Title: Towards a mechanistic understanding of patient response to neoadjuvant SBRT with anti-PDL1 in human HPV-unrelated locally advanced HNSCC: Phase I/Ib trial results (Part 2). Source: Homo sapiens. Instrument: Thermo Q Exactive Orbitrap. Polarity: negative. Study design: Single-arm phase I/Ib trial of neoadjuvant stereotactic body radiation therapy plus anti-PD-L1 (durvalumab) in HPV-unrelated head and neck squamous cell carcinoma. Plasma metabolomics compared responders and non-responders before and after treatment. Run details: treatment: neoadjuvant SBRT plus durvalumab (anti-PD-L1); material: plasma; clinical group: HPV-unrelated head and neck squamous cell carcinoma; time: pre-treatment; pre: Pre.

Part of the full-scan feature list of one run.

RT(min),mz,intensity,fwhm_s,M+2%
4.60,76.011,4.3e3,9,-
4.62,166.025,5.2e3,12,-
4.62,170.081,4.6e3,11,-
4.62,203.057,3.9e3,3,-
4.64,264.836,5.2e3,10,-
4.65,126.864,3.5e3,6,-
4.66,133.059,4.6e3,5,-
4.66,93.000,5.1e3,20,-
4.66,114.055,4.8e3,9,-
4.66,253.217,4.5e3,4,-
4.67,250.867,4.0e3,6,-
4.68,121.014,6.6e3,17,-
4.68,163.966,3.9e3,3,-
4.69,130.956,5.5e3,7,-
4.69,210.848,5.2e3,17,-
4.69,178.887,4.9e3,13,-
4.69,119.034,4.7e3,6,-
4.69,181.072,4.6e3,8,-
4.69,214.949,4.5e3,8,-
4.69,344.998,4.3e3,5,-
4.71,166.993,5.4e3,17,-
4.71,209.067,5.3e3,3,-
4.71,169.122,4.4e3,7,-
4.71,81.008,3.6e3,6,-
4.72,116.078,5.3e3,23,-
4.72,242.825,5.3e3,5,-
4.72,133.998,5.1e3,3,-
4.72,96.983,4.7e3,11,-
4.72,144.110,4.3e3,6,-
4.72,126.943,4.2e3,6,-
4.72,145.024,5.3e3,5,-
4.72,199.097,4.9e3,4,-
4.72,165.029,4.6e3,5,-
4.72,92.013,4.3e3,3,-
4.72,168.077,4.0e3,3,-
4.74,106.016,4.7e3,14,-
4.77,76.011,4.8e3,9,-
4.77,213.149,3.5e3,5,-
4.77,154.050,5.2e3,16,-
4.77,210.925,5.2e3,22,-
